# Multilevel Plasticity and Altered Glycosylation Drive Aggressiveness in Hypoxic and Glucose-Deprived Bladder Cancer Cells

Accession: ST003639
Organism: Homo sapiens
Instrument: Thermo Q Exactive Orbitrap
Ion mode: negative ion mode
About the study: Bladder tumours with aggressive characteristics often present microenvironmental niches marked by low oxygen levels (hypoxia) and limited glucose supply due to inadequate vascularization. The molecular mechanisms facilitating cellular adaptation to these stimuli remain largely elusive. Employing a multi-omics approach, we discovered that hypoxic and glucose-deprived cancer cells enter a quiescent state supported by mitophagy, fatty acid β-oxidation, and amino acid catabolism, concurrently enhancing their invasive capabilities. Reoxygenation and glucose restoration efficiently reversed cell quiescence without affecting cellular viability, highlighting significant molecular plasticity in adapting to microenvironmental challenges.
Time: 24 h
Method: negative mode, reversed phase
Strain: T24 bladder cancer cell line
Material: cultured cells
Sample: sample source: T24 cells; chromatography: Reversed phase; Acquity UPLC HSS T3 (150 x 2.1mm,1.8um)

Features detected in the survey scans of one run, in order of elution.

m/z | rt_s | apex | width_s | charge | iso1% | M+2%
240.830 | 308 | 6.5e4 | 11 | - | - | -
360.880 | 308 | 6.4e4 | 12 | - | - | -
450.846 | 309 | 3.4e5 | 187 | - | - | -
227.129 | 309 | 2.6e5 | 8 | - | - | -
310.895 | 309 | 1.0e5 | 243 | - | - | -
237.983 | 309 | 7.1e4 | 13 | - | - | -
144.943 | 310 | 4.6e5 | 290 | - | - | -
290.894 | 310 | 1.2e5 | 283 | - | - | -
235.171 | 310 | 1.1e5 | 7 | - | - | -
341.162 | 310 | 1.0e5 | 5 | - | - | -
370.870 | 312 | 5.4e5 | 195 | - | - | -
441.335 | 312 | 2.7e5 | 9 | - | - | -
274.892 | 312 | 9.1e4 | 110 | - | - | -
449.849 | 312 | 8.2e4 | 56 | - | - | -
186.874 | 312 | 6.8e4 | 22 | - | - | -
147.014 | 312 | 6.6e4 | 18 | - | - | -
199.134 | 313 | 1.1e5 | 33 | - | - | -
190.935 | 313 | 9.8e4 | 85 | - | - | -
137.035 | 313 | 7.8e4 | 51 | - | - | -
249.870 | 313 | 7.6e4 | 34 | - | - | -
337.893 | 313 | 7.4e4 | 22 | - | - | -
193.911 | 313 | 7.3e4 | 14 | - | - | -
275.881 | 313 | 6.0e4 | 14 | - | - | -
614.228 | 314 | 4.7e5 | 8 | - | - | -
424.249 | 314 | 3.8e5 | 8 | - | - | -
187.134 | 314 | 2.6e5 | 9 | - | - | -
598.251 | 314 | 1.3e5 | 5 | - | - | -
601.184 | 314 | 1.1e5 | 5 | - | - | -
620.171 | 314 | 1.1e5 | 7 | - | - | -
536.230 | 314 | 9.6e4 | 6 | - | - | -
467.836 | 314 | 9.6e4 | 174 | - | - | -
714.154 | 314 | 8.8e4 | 5 | - | - | -
277.916 | 314 | 8.6e4 | 38 | - | - | -
254.942 | 314 | 8.3e4 | 76 | - | - | -
296.884 | 314 | 7.1e4 | 13 | - | - | -
308.908 | 314 | 5.9e4 | 18 | - | - | -
324.880 | 315 | 7.7e4 | 64 | - | - | -
243.899 | 315 | 6.6e4 | 10 | - | - | -
164.874 | 315 | 6.2e4 | 9 | - | - | -
149.912 | 315 | 5.7e4 | 22 | - | - | -
166.891 | 317 | 2.1e5 | 274 | - | - | -
242.901 | 317 | 1.3e5 | 249 | - | - | -
266.886 | 317 | 1.3e5 | 293 | - | - | -
151.896 | 317 | 1.2e5 | 309 | - | - | -
150.920 | 317 | 1.0e5 | 185 | - | - | -
187.929 | 317 | 9.9e4 | 30 | - | - | -
218.881 | 317 | 7.7e4 | 20 | - | - | -
332.796 | 317 | 7.4e4 | 8 | - | - | -
119.938 | 317 | 5.5e4 | 6 | - | - | -
179.922 | 318 | 2.1e5 | 222 | - | - | -
176.961 | 318 | 1.8e5 | 34 | - | - | -
214.891 | 318 | 1.4e5 | 18 | - | - | -
187.869 | 318 | 1.0e5 | 109 | - | - | -
214.964 | 318 | 8.3e4 | 41 | - | - | -
316.816 | 318 | 6.1e4 | 7 | - | - | -
166.051 | 319 | 2.5e5 | 9 | - | - | -
211.134 | 319 | 9.5e4 | 20 | - | - | -
165.939 | 319 | 9.2e4 | 60 | - | - | -
103.039 | 319 | 6.7e4 | 8 | - | - | -
290.804 | 319 | 6.3e4 | 14 | - | - | -
293.905 | 321 | 1.9e5 | 258 | - | - | -
212.916 | 321 | 1.4e5 | 247 | - | - | -
276.898 | 321 | 1.1e5 | 268 | - | - | -
192.950 | 321 | 8.8e4 | 91 | - | - | -
279.862 | 321 | 8.4e4 | 29 | - | - | -
418.896 | 321 | 8.4e4 | 35 | - | - | -
150.915 | 321 | 8.0e4 | 9 | - | - | -
149.887 | 321 | 7.8e4 | 20 | - | - | -
322.918 | 321 | 7.3e4 | 8 | - | - | -
264.875 | 321 | 7.3e4 | 7 | - | - | -
311.859 | 321 | 7.2e4 | 22 | - | - | -
326.905 | 321 | 7.1e4 | 9 | - | - | -
75.008 | 321 | 7.0e4 | 7 | - | - | -
159.982 | 321 | 5.7e4 | 22 | - | - | -
310.903 | 321 | 5.6e4 | 12 | - | - | -
147.013 | 322 | 9.0e4 | 12 | - | - | -
375.817 | 322 | 7.3e4 | 12 | - | - | -
176.969 | 322 | 7.3e4 | 37 | - | - | -
225.002 | 322 | 7.1e4 | 9 | - | - | -
148.942 | 322 | 6.9e4 | 9 | - | - | -
146.024 | 322 | 6.7e4 | 16 | - | - | -
213.917 | 323 | 1.2e5 | 235 | - | - | -
206.922 | 325 | 5.4e5 | 367 | - | - | -
195.894 | 325 | 3.5e5 | 300 | - | - | -
145.862 | 325 | 2.9e5 | 378 | - | - | -
296.983 | 325 | 1.2e5 | 17 | - | - | -
598.251 | 326 | 5.3e5 | 9 | 1 | 40 | -
141.912 | 326 | 4.8e5 | 290 | - | - | -
138.906 | 326 | 4.7e5 | 317 | - | - | -
125.898 | 326 | 4.1e5 | 282 | - | - | -
536.232 | 326 | 4.0e5 | 9 | - | - | -
652.183 | 326 | 3.6e5 | 9 | - | - | -
604.199 | 326 | 3.4e5 | 9 | 1 | 30 | -
484.552 | 326 | 3.0e5 | 7 | - | - | -
574.166 | 326 | 2.9e5 | 8 | 1 | 27 | 32
528.296 | 326 | 2.8e5 | 9 | - | - | -
940.531 | 326 | 2.8e5 | 7 | 1 | 42 | -
572.244 | 326 | 2.8e5 | 7 | - | - | -
542.228 | 326 | 2.4e5 | 8 | - | - | -
730.126 | 326 | 2.3e5 | 10 | - | - | -
620.170 | 326 | 2.2e5 | 7 | - | - | -
590.255 | 326 | 1.9e5 | 7 | - | - | -
92.919 | 326 | 1.7e5 | 276 | - | - | -
591.156 | 326 | 1.4e5 | 7 | - | - | -
240.856 | 326 | 1.3e5 | 9 | - | - | -
124.885 | 326 | 1.3e5 | 30 | - | - | -
704.125 | 326 | 1.1e5 | 7 | - | - | -
154.974 | 326 | 1.1e5 | 14 | - | - | -
731.144 | 326 | 9.1e4 | 8 | - | - | -
178.920 | 326 | 8.7e4 | 195 | - | - | -
544.249 | 326 | 8.3e4 | 7 | - | - | -
127.881 | 326 | 7.9e4 | 29 | - | - | -
562.215 | 326 | 7.9e4 | 5 | - | - | -
178.880 | 326 | 7.1e4 | 14 | - | - | -
714.154 | 327 | 4.9e5 | 9 | 1 | 29 | -
161.875 | 327 | 3.9e5 | 383 | - | - | -
139.872 | 327 | 2.4e5 | 251 | - | - | -
536.284 | 327 | 2.3e5 | 8 | - | - | -
913.513 | 327 | 2.3e5 | 5 | - | - | -
556.200 | 327 | 2.0e5 | 7 | - | - | -
238.859 | 327 | 2.0e5 | 10 | - | - | -
143.909 | 327 | 1.8e5 | 173 | - | - | -
568.231 | 327 | 1.7e5 | 7 | - | - | -
151.904 | 327 | 1.7e5 | 162 | - | - | -
199.170 | 327 | 1.4e5 | 8 | - | - | -
168.875 | 327 | 1.3e5 | 64 | - | - | -
631.221 | 327 | 1.3e5 | 8 | - | - | -
698.178 | 327 | 1.2e5 | 8 | - | - | -
184.950 | 327 | 1.1e5 | 77 | - | - | -
628.203 | 327 | 9.8e4 | 5 | - | - | -
619.175 | 327 | 9.0e4 | 5 | - | - | -
311.871 | 327 | 8.6e4 | 12 | - | - | -
713.157 | 327 | 8.3e4 | 5 | - | - | -
265.878 | 329 | 4.8e5 | 14 | - | - | -
373.098 | 329 | 2.7e5 | 17 | - | - | -
569.249 | 329 | 1.9e5 | 8 | - | - | -
202.961 | 329 | 1.8e5 | 43 | - | - | -
729.128 | 329 | 1.3e5 | 7 | - | - | -
582.200 | 329 | 1.2e5 | 7 | - | - | -
680.184 | 329 | 1.1e5 | 7 | - | - | -
120.898 | 329 | 9.2e4 | 227 | - | - | -
211.036 | 329 | 7.4e4 | 7 | - | - | -
169.907 | 329 | 7.3e4 | 108 | - | - | -
230.987 | 330 | 2.9e5 | 9 | - | - | -
292.898 | 330 | 2.6e5 | 13 | - | - | -
223.029 | 330 | 2.5e5 | 8 | - | - | -
357.979 | 330 | 2.4e5 | 8 | - | - | -
405.013 | 330 | 1.9e5 | 7 | - | - | -
327.035 | 330 | 1.8e5 | 7 | - | - | -
267.875 | 330 | 1.5e5 | 16 | - | - | -
241.057 | 330 | 1.3e5 | 7 | - | - | -
121.906 | 330 | 1.3e5 | 156 | - | - | -
240.059 | 330 | 1.2e5 | 7 | - | - | -
340.989 | 330 | 1.2e5 | 7 | - | - | -
163.872 | 330 | 7.6e4 | 11 | - | - | -
99.008 | 330 | 7.2e4 | 13 | - | - | -
198.890 | 331 | 2.3e5 | 377 | - | - | -
188.895 | 331 | 2.3e5 | 298 | - | - | -
169.887 | 331 | 7.7e4 | 7 | - | - | -
157.863 | 331 | 7.3e4 | 16 | - | - | -
296.841 | 331 | 7.2e4 | 38 | - | - | -
183.992 | 331 | 6.7e4 | 16 | - | - | -
187.870 | 332 | 1.5e5 | 84 | - | - | -
174.964 | 332 | 1.5e5 | 153 | - | - | -
187.854 | 332 | 1.3e5 | 137 | - | - | -
187.793 | 332 | 8.6e4 | 25 | - | - | -
243.899 | 332 | 8.6e4 | 13 | - | - | -
178.964 | 332 | 7.4e4 | 29 | - | - | -
154.900 | 332 | 6.4e4 | 8 | - | - | -
455.351 | 334 | 5.4e5 | 8 | 1 | 27 | -
154.947 | 334 | 1.0e5 | 377 | - | - | -
168.931 | 334 | 9.7e4 | 152 | - | - | -
252.904 | 334 | 8.7e4 | 50 | - | - | -
171.066 | 334 | 7.7e4 | 57 | - | - | -
277.916 | 334 | 7.4e4 | 59 | - | - | -
245.951 | 335 | 8.3e4 | 24 | - | - | -
185.082 | 335 | 7.5e4 | 12 | - | - | -
253.145 | 336 | 3.5e5 | 8 | - | - | -
197.020 | 336 | 1.4e5 | 8 | - | - | -
289.939 | 336 | 1.0e5 | 154 | - | - | -
375.817 | 336 | 7.5e4 | 29 | - | - | -
283.876 | 336 | 7.3e4 | 25 | - | - | -
332.796 | 336 | 6.3e4 | 21 | - | - | -
371.871 | 336 | 5.9e4 | 9 | - | - | -
388.875 | 338 | 2.5e5 | 67 | - | - | -
187.845 | 338 | 1.4e5 | 18 | - | - | -
380.867 | 338 | 1.0e5 | 33 | - | - | -
186.856 | 338 | 6.5e4 | 18 | - | - | -
255.161 | 339 | 1.5e5 | 10 | - | - | -
190.942 | 339 | 6.8e4 | 9 | - | - | -
169.087 | 339 | 6.8e4 | 12 | - | - | -
283.265 | 339 | 6.2e4 | 10 | - | - | -
256.839 | 339 | 5.5e4 | 8 | - | - | -
176.961 | 340 | 2.3e5 | 46 | - | - | -
295.156 | 340 | 2.1e5 | 7 | - | - | -
314.819 | 340 | 1.4e5 | 47 | - | - | -
483.808 | 340 | 9.8e4 | 62 | - | - | -
403.832 | 340 | 9.1e4 | 65 | - | - | -
281.856 | 340 | 8.0e4 | 55 | - | - | -
324.880 | 340 | 7.5e4 | 13 | - | - | -
